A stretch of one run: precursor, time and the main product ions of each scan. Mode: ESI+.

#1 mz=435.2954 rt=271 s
> 141.075 44
> 147.970 54
> 163.058 45
> 222.058 44
> 235.177 50
> 237.220 50
> 242.063 44
> 251.127 46
> 255.228 49
> 256.244 55
> 289.079 47
> 295.185 57
> 311.233 52
> 399.236 49
> 416.247 45
> 425.155 50
> 433.214 45
> 433.258 100

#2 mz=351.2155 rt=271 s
> 124.077 11
> 125.090 10
> 134.074 10
> 137.092 14
> 151.036 12
> 191.113 10
> 222.981 10
> 242.296 12
> 260.128 13
> 272.170 11
> 280.098 10
> 284.012 13
> 305.073 12
> 318.238 9
> 349.157 12
> 349.190 13
> 349.281 11
> 351.215 100

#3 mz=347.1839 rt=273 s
> 78.084 27
> 109.100 41
> 130.888 36
> 166.993 29
> 174.015 42
> 181.128 29
> 219.049 37
> 238.095 28
> 251.161 30
> 253.948 29
> 260.173 36
> 280.154 32
> 285.062 41
> 285.153 34
> 312.230 32
> 327.237 31
> 345.312 53
> 347.181 100

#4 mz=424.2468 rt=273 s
> 143.106 49
> 222.141 55
> 233.121 47
> 235.113 50
> 263.119 54
> 265.971 54
> 267.131 58
> 267.157 52
> 283.147 53
> 309.122 76
> 322.305 46
> 371.141 49
> 380.695 47
> 387.248 52
> 406.146 49
> 407.274 56
> 421.276 65
> 422.260 100

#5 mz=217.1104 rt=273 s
> 125.097 66
> 127.039 67
> 142.031 79
> 152.077 66
> 158.153 100
> 164.079 81
> 171.032 69
> 174.985 85
> 180.087 33
> 181.061 67
> 199.134 50

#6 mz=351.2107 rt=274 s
> 137.070 13
> 151.075 16
> 163.086 15
> 165.195 15
> 177.095 14
> 184.072 15
> 249.027 16
> 251.098 15
> 260.986 15
> 289.106 16
> 289.211 17
> 291.153 12
> 300.164 15
> 309.112 14
> 323.177 21
> 333.197 15
> 349.160 27
> 351.214 100

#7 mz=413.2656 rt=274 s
> 114.108 30
> 122.973 24
> 173.081 25
> 201.141 23
> 263.138 27
> 285.072 28
> 321.209 26
> 322.981 29
> 333.171 28
> 365.043 24
> 373.226 23
> 396.220 25
> 397.489 26
> 411.082 30
> 411.232 100
> 411.338 25
> 411.373 29
> 413.267 90

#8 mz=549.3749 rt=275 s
> 144.074 37
> 146.093 73
> 232.125 47
> 243.151 41
> 309.182 41
> 337.209 45
> 417.231 66
> 461.932 43
> 512.915 43
> 526.510 69
> 526.981 56
> 527.289 49
> 533.740 43
> 538.555 38
> 545.301 43
> 546.315 47
> 547.245 42
> 547.353 100

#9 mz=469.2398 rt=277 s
> 123.044 16
> 176.048 15
> 187.992 17
> 188.181 27
> 219.014 16
> 303.088 15
> 338.193 16
> 355.156 15
> 375.224 17
> 380.963 18
> 386.234 20
> 435.327 20
> 448.253 18
> 449.227 16
> 467.153 23
> 467.231 15
> 467.288 25
> 469.240 100

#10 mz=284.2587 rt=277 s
> 140.077 35
> 147.963 35
> 183.177 36
> 197.091 36
> 202.102 29
> 223.106 31
> 227.056 33
> 236.243 78
> 245.008 51
> 246.993 37
> 248.243 33
> 254.243 40
> 255.797 53
> 262.090 30
> 266.245 100
> 267.259 32
> 269.220 31
> 270.240 40

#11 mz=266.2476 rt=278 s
> 109.029 9
> 109.893 5
> 113.870 11
> 123.066 8
> 146.960 10
> 155.111 10
> 169.083 7
> 191.017 10
> 191.100 10
> 194.049 6
> 219.017 12
> 222.182 7
> 234.241 16
> 237.223 10
> 246.227 9
> 249.150 9
> 264.247 8
> 266.247 100

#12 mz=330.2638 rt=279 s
> 145.838 81
> 146.880 67
> 167.016 84
> 167.069 90
> 189.116 60
> 225.153 100
> 225.183 88
> 227.110 67
> 241.120 60
> 261.144 93
> 271.193 78
> 273.015 64
> 273.864 69
> 274.220 90
> 287.204 83
> 311.187 62
> 311.237 97
> 315.259 64

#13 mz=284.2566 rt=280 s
> 99.066 38
> 121.098 57
> 164.054 57
> 183.164 35
> 213.078 49
> 214.125 35
> 223.050 38
> 226.113 39
> 229.227 42
> 231.226 43
> 236.243 53
> 238.018 65
> 265.063 41
> 266.248 100
> 267.251 76
> 269.178 54
> 282.163 38
> 284.255 59

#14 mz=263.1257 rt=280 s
> 112.023 28
> 121.151 17
> 134.005 23
> 151.075 20
> 153.051 29
> 160.053 19
> 169.091 19
> 210.166 16
> 215.122 22
> 220.959 17
> 234.101 26
> 239.066 26
> 243.832 28
> 258.046 21
> 261.090 23
> 261.126 55
> 261.154 21
> 263.127 100

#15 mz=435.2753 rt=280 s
> 123.074 17
> 208.102 16
> 292.112 20
> 321.199 17
> 333.186 19
> 365.270 18
> 365.325 17
> 371.675 21
> 373.215 19
> 375.714 19
> 386.738 19
> 396.462 19
> 399.114 18
> 403.272 16
> 413.293 18
> 433.212 32
> 433.258 100
> 435.271 63

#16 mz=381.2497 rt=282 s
> 121.098 34
> 133.104 27
> 183.080 41
> 237.171 34
> 261.147 24
> 278.182 31
> 291.075 25
> 305.101 28
> 309.199 27
> 321.152 26
> 324.108 23
> 324.284 28
> 337.264 35
> 345.238 34
> 363.137 29
> 365.233 29
> 379.206 33
> 381.252 100

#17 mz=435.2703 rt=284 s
> 132.008 18
> 152.058 22
> 227.125 20
> 233.009 19
> 243.161 19
> 261.031 17
> 293.167 19
> 307.117 23
> 312.195 17
> 346.108 18
> 347.086 18
> 347.212 17
> 359.158 18
> 390.116 18
> 418.260 24
> 433.250 63
> 433.322 20
> 435.268 100

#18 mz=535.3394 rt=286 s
> 173.092 56
> 175.085 53
> 196.115 58
> 231.065 65
> 257.085 48
> 269.093 60
> 294.173 59
> 417.166 48
> 419.201 49
> 429.388 59
> 430.108 49
> 455.253 71
> 465.253 56
> 489.273 49
> 493.000 57
> 513.668 48
> 518.337 100
> 533.291 70

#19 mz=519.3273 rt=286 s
> 131.079 30
> 132.049 40
> 177.124 31
> 199.114 32
> 268.111 40
> 317.173 29
> 332.202 45
> 338.661 38
> 343.214 31
> 375.405 37
> 405.172 31
> 408.182 35
> 441.289 30
> 476.164 30
> 503.275 34
> 507.503 31
> 517.308 58
> 519.326 100

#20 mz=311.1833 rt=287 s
> 121.993 30
> 130.999 24
> 141.092 30
> 161.102 21
> 177.055 20
> 221.039 27
> 223.162 20
> 227.227 26
> 231.217 23
> 275.197 22
> 279.146 29
> 280.147 24
> 292.186 24
> 293.082 25
> 303.164 20
> 309.129 28
> 309.199 26
> 311.185 100

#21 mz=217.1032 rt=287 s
> 125.056 69
> 155.062 35
> 172.041 52
> 174.070 69
> 174.096 100
> 177.999 56
> 187.199 22
> 189.096 24
> 215.073 100
> 215.204 94

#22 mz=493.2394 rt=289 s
> 142.084 93
> 193.080 79
> 219.066 95
> 221.130 79
> 234.131 86
> 263.100 81
> 291.238 90
> 298.150 84
> 303.119 79
> 312.294 93
> 331.133 100
> 419.213 91
> 472.290 79
> 473.278 86
> 477.320 91
> 489.978 90
> 491.239 86
> 491.281 82

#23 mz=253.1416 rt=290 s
> 99.042 42
> 108.040 81
> 112.027 26
> 114.966 13
> 132.011 49
> 145.101 60
> 171.082 49
> 172.106 14
> 177.121 60
> 193.958 34
> 193.994 100
> 208.082 25
> 251.120 42

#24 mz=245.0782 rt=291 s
> 92.997 15
> 107.084 51
> 129.120 38
> 133.083 32
> 140.025 16
> 144.083 30
> 151.004 25
> 163.064 42
> 167.068 22
> 173.150 17
> 191.083 37
> 223.207 30
> 239.103 26
> 243.220 18
> 245.078 100

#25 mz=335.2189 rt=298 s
> 125.099 5
> 167.106 6
> 208.257 5
> 209.059 5
> 214.076 5
> 221.036 6
> 236.048 5
> 241.043 6
> 242.906 5
> 253.875 7
> 274.101 5
> 280.261 8
> 281.125 6
> 287.133 11
> 316.283 16
> 333.169 7
> 333.201 17
> 335.220 100

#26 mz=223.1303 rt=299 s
> 104.060 28
> 112.988 40
> 114.840 20
> 119.085 24
> 123.112 27
> 137.094 25
> 149.023 20
> 159.965 27
> 168.049 36
> 170.847 33
> 177.055 27
> 180.964 25
> 182.978 22
> 192.978 27
> 213.811 34
> 220.066 41
> 221.148 34
> 223.131 100

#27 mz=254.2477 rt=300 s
> 111.079 9
> 113.087 8
> 125.095 8
> 131.871 9
> 141.162 9
> 159.115 10
> 170.192 10
> 202.071 9
> 209.116 10
> 210.076 10
> 210.783 9
> 214.119 8
> 215.044 11
> 233.033 8
> 236.233 16
> 237.085 8
> 237.229 8
> 254.248 100

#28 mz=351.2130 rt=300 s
> 109.098 36
> 123.077 34
> 145.062 32
> 159.123 39
> 185.133 39
> 207.101 40
> 208.056 35
> 208.105 33
> 209.047 40
> 289.177 40
> 290.010 39
> 294.225 40
> 294.255 34
> 313.100 30
> 331.263 31
> 332.155 30
> 349.199 89
> 351.213 100

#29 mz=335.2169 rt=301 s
> 105.075 23
> 118.911 16
> 124.051 24
> 129.965 17
> 192.992 21
> 219.081 29
> 221.207 24
> 229.145 22
> 244.998 22
> 262.267 20
> 298.279 42
> 300.209 23
> 311.180 17
> 316.290 74
> 331.358 17
> 333.167 36
> 333.203 42
> 335.219 100

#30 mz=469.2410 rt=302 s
> 111.075 71
> 125.061 73
> 129.061 81
> 139.073 75
> 165.113 98
> 168.067 70
> 185.130 85
> 201.082 73
> 214.116 97
> 227.029 75
> 245.117 83
> 253.146 85
> 279.196 78
> 321.216 70
> 371.214 68
> 440.211 100
> 466.249 66
> 467.257 71

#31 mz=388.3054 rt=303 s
> 132.063 27
> 136.112 31
> 197.114 31
> 246.012 28
> 250.884 31
> 261.031 45
> 274.025 33
> 274.121 29
> 279.153 38
> 284.252 54
> 309.213 36
> 329.231 34
> 336.135 44
> 346.863 30
> 350.010 29
> 352.277 31
> 386.216 37
> 388.307 100

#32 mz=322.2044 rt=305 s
> 140.035 100
> 140.058 34
> 145.048 19
> 213.159 21
> 227.981 19
> 229.082 21
> 229.163 32
> 243.040 26
> 261.108 21
> 263.167 25
> 265.111 19
> 265.170 26
> 280.128 29
> 281.071 25
> 305.136 19
> 307.243 22
> 319.161 25
> 322.207 22

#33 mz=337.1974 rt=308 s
> 98.971 58
> 101.965 58
> 151.075 69
> 170.192 68
> 179.100 57
> 235.070 52
> 237.067 53
> 244.999 61
> 259.721 73
> 261.028 81
> 265.721 56
> 275.153 51
> 289.140 60
> 319.151 56
> 335.189 81
> 335.214 57
> 335.249 58
> 337.193 100

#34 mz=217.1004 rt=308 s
> 128.987 17
> 136.075 17
> 137.127 16
> 147.001 11
> 156.994 13
> 174.985 12
> 215.087 6
> 217.104 100

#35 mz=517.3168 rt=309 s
> 140.072 74
> 155.106 68
> 236.103 64
> 256.264 67
> 269.134 64
> 323.142 60
> 326.176 60
> 335.180 63
> 345.216 71
> 347.249 71
> 403.209 64
> 407.238 68
> 495.700 59
> 499.315 68
> 515.095 63
> 515.292 94
> 515.379 60
> 517.316 100

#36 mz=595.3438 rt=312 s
> 135.072 47
> 168.109 50
> 171.121 39
> 195.099 52
> 206.085 43
> 266.075 38
> 272.174 43
> 276.949 41
> 283.124 38
> 384.198 39
> 477.890 45
> 523.058 43
> 527.190 43
> 558.345 46
> 592.041 52
> 593.333 64
> 593.413 41
> 595.339 100

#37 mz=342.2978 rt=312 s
> 113.062 40
> 117.056 40
> 117.108 63
> 143.070 45
> 164.074 49
> 209.085 42
> 217.127 45
> 223.213 39
> 240.231 48
> 278.249 41
> 295.220 100
> 297.230 49
> 305.198 50
> 306.272 40
> 323.210 46
> 323.257 60
> 332.162 68
> 340.245 47

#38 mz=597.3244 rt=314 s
> 131.063 14
> 135.079 12
> 173.061 17
> 192.138 12
> 199.125 12
> 222.141 13
> 229.131 15
> 264.270 11
> 265.144 12
> 267.186 13
> 268.193 11
> 319.315 11
> 425.205 11
> 468.126 12
> 483.270 13
> 595.266 14
> 595.352 36
> 597.330 100

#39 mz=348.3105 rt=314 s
> 96.087 10
> 109.945 19
> 128.059 11
> 163.076 11
> 213.183 11
> 227.102 11
> 264.276 10
> 275.266 11
> 285.187 12
> 294.283 19
> 299.723 11
> 303.074 11
> 330.243 10
> 330.300 36
> 331.318 23
> 333.306 12
> 346.311 30
> 348.311 100

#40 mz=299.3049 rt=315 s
> 97.101 11
> 139.075 10
> 249.131 11
> 251.253 10
> 257.244 12
> 259.195 12
> 262.254 10
> 274.118 11
> 279.139 14
> 279.230 32
> 280.266 100
> 281.152 13
> 281.271 10
> 282.278 22
> 283.228 10
> 290.974 13
> 297.134 10
> 299.303 25

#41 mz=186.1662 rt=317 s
> 114.091 8
> 128.100 11
> 129.097 9
> 139.982 4
> 140.985 6
> 141.082 9
> 142.117 10
> 144.098 11
> 157.076 8
> 161.130 9
> 163.936 8
> 168.915 11
> 170.159 11
> 184.159 4
> 186.167 100

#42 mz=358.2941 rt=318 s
> 112.118 10
> 159.113 8
> 169.194 8
> 241.219 9
> 242.990 8
> 246.093 8
> 252.086 10
> 268.254 10
> 294.283 9
> 297.116 10
> 299.227 8
> 300.229 8
> 339.211 10
> 340.315 14
> 356.076 8
> 356.158 8
> 356.284 11
> 358.293 100

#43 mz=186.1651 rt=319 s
> 106.897 24
> 125.139 16
> 136.105 23
> 145.951 18
> 146.051 31
> 147.970 17
> 152.004 26
> 162.005 19
> 165.116 15
> 170.008 16
> 178.074 27
> 186.168 100

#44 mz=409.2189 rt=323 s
> 116.070 19
> 133.028 15
> 175.001 19
> 193.102 16
> 195.124 14
> 221.880 15
> 223.168 15
> 227.098 19
> 268.130 20
> 276.932 14
> 288.734 15
> 323.122 16
> 377.240 14
> 393.192 15
> 401.180 15
> 407.201 23
> 407.241 26
> 409.220 100

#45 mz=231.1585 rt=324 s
> 117.054 29
> 117.069 30
> 121.063 31
> 139.074 73
> 140.079 29
> 141.096 30
> 156.129 36
> 185.115 100
> 186.136 22
> 188.943 28
> 189.951 27
> 191.970 38
> 203.088 28
> 203.129 34
> 211.096 34
> 229.151 21
> 229.218 34
> 229.275 36

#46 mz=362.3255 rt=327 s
> 122.024 18
> 136.921 16
> 193.919 18
> 204.096 17
> 235.171 18
> 241.126 18
> 276.234 18
> 305.104 37
> 307.173 22
> 323.119 25
> 326.305 19
> 327.323 25
> 341.131 18
> 343.238 18
> 344.318 49
> 345.319 17
> 347.230 20
> 362.326 100

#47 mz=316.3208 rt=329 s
> 100.988 17
> 106.086 15
> 120.095 15
> 131.081 20
> 183.153 14
> 193.157 19
> 207.926 14
> 250.216 16
> 269.270 30
> 279.232 17
> 280.264 14
> 281.244 21
> 291.234 17
> 301.216 20
> 313.070 14
> 314.318 35
> 314.346 15
> 316.320 100

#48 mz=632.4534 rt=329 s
> 97.993 21
> 154.933 23
> 159.889 22
> 176.124 26
> 177.943 20
> 227.128 20
> 232.128 26
> 311.118 26
> 317.207 25
> 366.297 100
> 367.304 38
> 411.260 24
> 538.296 24
> 555.329 22
> 557.325 22
> 593.249 39
> 614.397 25
> 629.345 21

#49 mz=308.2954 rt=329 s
> 92.062 36
> 111.075 56
> 119.085 49
> 139.115 71
> 141.089 36
> 142.937 53
> 177.126 40
> 219.264 15
> 241.008 50
> 245.182 65
> 245.226 54
> 247.203 68
> 257.113 54
> 273.176 51
> 274.180 54
> 279.132 69
> 291.195 100
> 306.155 53

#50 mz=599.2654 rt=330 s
> 97.096 26
> 149.090 32
> 156.072 36
> 184.086 33
> 220.116 27
> 295.194 26
> 297.185 28
> 303.164 27
> 305.201 31
> 311.125 47
> 360.222 32
> 407.342 32
> 413.276 27
> 579.343 34
> 595.337 29
> 596.406 34
> 597.330 43
> 599.264 100

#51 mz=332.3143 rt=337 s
> 95.083 13
> 134.079 12
> 149.057 12
> 149.141 16
> 195.076 14
> 205.814 17
> 209.226 13
> 235.999 13
> 265.955 18
> 279.292 14
> 284.283 12
> 288.216 14
> 296.295 17
> 297.206 13
> 297.316 14
> 314.303 36
> 330.405 14
> 332.318 100

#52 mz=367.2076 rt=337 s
> 104.074 11
> 135.104 9
> 143.108 12
> 173.131 11
> 219.237 10
> 220.170 11
> 267.046 7
> 268.254 10
> 308.112 13
> 308.664 11
> 315.276 11
> 324.118 17
> 354.830 8
> 365.136 20
> 365.203 29
> 365.233 9
> 365.698 12
> 367.207 100

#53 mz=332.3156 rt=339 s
> 106.043 22
> 147.922 22
> 149.058 24
> 149.137 24
> 154.052 22
> 157.098 23
> 181.138 16
> 236.210 16
> 237.211 15
> 257.199 19
> 279.236 18
> 289.211 19
> 292.187 17
> 296.297 23
> 297.298 22
> 314.305 46
> 317.209 18
> 332.317 100

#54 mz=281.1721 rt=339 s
> 96.983 100
> 107.084 79
> 129.066 75
> 134.035 91
> 146.100 52
> 159.108 70
> 167.142 45
> 173.092 57
> 182.002 70
> 183.091 86
> 199.178 64
> 219.220 80
> 233.155 61
> 238.049 41
> 264.208 77
> 265.141 82
> 265.251 70
> 279.189 48

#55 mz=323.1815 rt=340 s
> 123.115 19
> 126.056 20
> 148.035 12
> 194.035 10
> 215.178 18
> 233.194 5
> 262.254 11
> 265.134 18
> 265.244 17
> 277.154 18
> 285.281 15
> 289.082 16
> 303.292 9
> 307.107 12
> 321.099 17
> 321.160 16
> 321.230 23
> 323.180 100

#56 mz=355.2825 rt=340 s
> 109.095 52
> 139.080 70
> 139.141 52
> 161.945 45
> 167.142 44
> 174.094 52
> 211.133 52
> 261.063 74
> 287.217 59
> 304.198 44
> 308.164 46
> 311.123 44
> 311.155 55
> 313.184 48
> 318.135 45
> 337.276 55
> 338.321 59
> 353.236 100

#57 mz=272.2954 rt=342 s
> 98.060 45
> 117.069 50
> 146.969 26
> 158.962 100
> 166.996 23
> 191.102 35
> 202.065 38
> 209.154 46
> 217.150 45
> 222.093 52
> 235.003 43
> 235.198 17
> 252.165 28
> 254.284 53
> 270.165 40
> 272.292 97

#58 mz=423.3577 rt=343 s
> 121.098 18
> 147.136 19
> 161.125 17
> 203.096 25
> 251.076 17
> 275.903 19
> 320.294 100
> 321.262 20
> 321.305 29
> 331.108 17
> 337.136 18
> 345.205 19
> 379.182 23
> 381.997 21
> 392.765 21
> 420.261 19
> 421.259 29
> 423.356 51

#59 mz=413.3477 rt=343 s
> 119.085 15
> 160.092 13
> 175.069 13
> 223.136 15
> 239.232 15
> 275.150 15
> 302.309 15
> 305.143 13
> 310.299 13
> 315.050 13
> 322.230 15
> 330.156 13
> 332.184 12
> 349.697 22
> 375.082 12
> 384.729 11
> 389.204 12
> 413.348 100

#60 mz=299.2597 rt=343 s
> 99.103 10
> 141.053 10
> 141.129 12
> 176.806 11
> 199.061 10
> 226.253 12
> 240.269 22
> 252.263 17
> 254.283 29
> 257.238 14
> 262.958 10
> 266.283 28
> 271.921 11
> 275.249 12
> 282.281 28
> 284.035 13
> 284.295 100
> 297.284 11

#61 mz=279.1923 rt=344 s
> 93.072 32
> 128.987 33
> 149.132 30
> 157.126 44
> 195.137 46
> 202.096 45
> 207.132 25
> 211.165 28
> 215.175 33
> 223.124 31
> 233.227 34
> 236.969 26
> 261.179 17
> 267.176 14
> 277.171 31
> 277.215 34
> 279.193 100

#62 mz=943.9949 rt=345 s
> 188.107 38
> 293.068 42
> 357.195 46
> 384.276 37
> 410.219 37
> 448.986 47
> 502.123 38
> 533.316 34
> 568.876 38
> 578.372 36
> 587.386 42
> 599.370 38
> 615.582 35
> 629.371 38
> 737.428 39
> 818.321 36
> 941.507 48
> 943.984 100

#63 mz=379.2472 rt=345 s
> 108.054 40
> 198.999 38
> 201.003 50
> 207.026 39
> 225.108 51
> 235.192 42
> 236.770 42
> 251.130 41
> 297.229 38
> 314.976 34
> 319.232 42
> 334.164 38
> 337.165 37
> 337.841 40
> 361.228 34
> 364.936 37
> 377.234 51
> 379.249 100

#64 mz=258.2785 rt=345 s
> 77.025 11
> 95.087 17
> 97.098 22
> 109.098 17
> 124.119 12
> 135.120 17
> 137.094 12
> 148.882 12
> 155.168 13
> 161.143 16
> 176.119 14
> 193.196 12
> 196.977 19
> 220.111 15
> 221.119 12
> 250.937 12
> 256.296 16
> 258.279 100

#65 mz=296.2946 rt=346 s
> 110.979 11
> 112.084 12
> 119.046 10
> 125.131 11
> 126.877 12
> 149.091 12
> 169.101 12
> 203.184 16
> 203.877 12
> 207.064 11
> 252.289 12
> 253.174 13
> 257.245 18
> 279.289 13
> 281.268 15
> 294.143 11
> 294.245 11
> 296.295 100

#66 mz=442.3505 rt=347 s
> 83.073 10
> 133.113 10
> 166.125 10
> 202.150 13
> 229.920 14
> 233.243 12
> 239.097 11
> 305.153 12
> 320.208 12
> 333.244 10
> 355.223 12
> 355.914 11
> 386.234 10
> 399.173 10
> 417.699 12
> 433.945 10
> 440.357 10
> 442.354 100

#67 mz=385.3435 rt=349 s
> 144.107 63
> 173.144 69
> 214.087 65
> 237.073 65
> 261.182 60
> 264.147 72
> 269.197 83
> 269.250 57
> 294.993 67
> 303.185 61
> 305.101 60
> 309.154 59
> 332.674 60
> 337.860 61
> 343.034 65
> 378.199 65
> 383.323 65
> 385.342 100

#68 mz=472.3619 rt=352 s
> 133.975 11
> 141.094 12
> 143.103 11
> 175.111 20
> 187.047 12
> 231.050 13
> 236.151 30
> 253.156 12
> 339.295 11
> 341.164 12
> 355.047 12
> 366.307 14
> 425.188 13
> 436.266 12
> 452.332 12
> 454.347 13
> 469.418 11
> 472.364 100

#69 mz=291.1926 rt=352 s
> 103.130 22
> 131.006 20
> 139.134 33
> 142.110 29
> 142.179 35
> 144.105 23
> 160.133 100
> 180.071 22
> 233.091 27
> 237.223 37
> 248.174 24
> 248.820 31
> 249.090 31
> 259.801 20
> 271.144 18
> 285.174 16
> 289.207 36
> 291.190 61

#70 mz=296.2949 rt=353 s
> 108.067 3
> 109.066 3
> 120.084 3
> 147.902 3
> 160.131 3
> 161.138 3
> 174.130 3
> 177.166 3
> 217.200 3
> 223.052 3
> 227.059 3
> 257.215 3
> 257.241 3
> 266.276 4
> 294.170 3
> 294.205 3
> 294.248 4
> 296.295 100

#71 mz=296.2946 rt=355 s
> 120.140 12
> 131.097 12
> 157.121 13
> 161.125 14
> 193.155 14
> 217.071 15
> 219.211 13
> 229.097 11
> 234.192 23
> 238.220 6
> 251.194 10
> 251.214 14
> 257.243 15
> 258.247 15
> 268.283 16
> 277.174 14
> 294.211 15
> 296.294 100

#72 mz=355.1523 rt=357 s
> 142.934 6
> 148.932 7
> 229.199 7
> 243.126 7
> 271.196 7
> 280.141 8
> 289.176 7
> 292.196 5
> 293.176 7
> 295.188 7
> 298.325 6
> 313.174 11
> 337.212 8
> 337.249 7
> 338.371 6
> 345.234 5
> 353.228 6
> 355.152 100

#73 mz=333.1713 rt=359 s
> 114.955 17
> 122.033 13
> 142.072 14
> 163.073 12
> 221.192 12
> 245.173 13
> 249.216 13
> 253.214 100
> 254.216 23
> 255.225 18
> 289.177 14
> 289.207 16
> 295.229 15
> 309.682 17
> 313.184 16
> 314.315 13
> 315.258 12
> 331.185 29

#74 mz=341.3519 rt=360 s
> 95.083 10
> 106.022 8
> 163.081 9
> 171.113 8
> 257.892 8
> 261.195 24
> 275.206 8
> 279.192 9
> 296.294 50
> 297.304 9
> 310.685 9
> 324.901 10
> 325.263 8
> 326.237 8
> 337.753 8
> 339.207 8
> 339.251 14
> 341.353 100

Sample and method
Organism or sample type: Homo sapiens
Mass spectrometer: maXis
Sample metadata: extract: ethanol-water (1:1); clinical group: healthy; material: skin swab; method: electrospray ionization (positive), C18 reverse phase, maXis Impact
Project: 3D molecular analysis of skin surface -man -Woman. MS/MS Data
Repository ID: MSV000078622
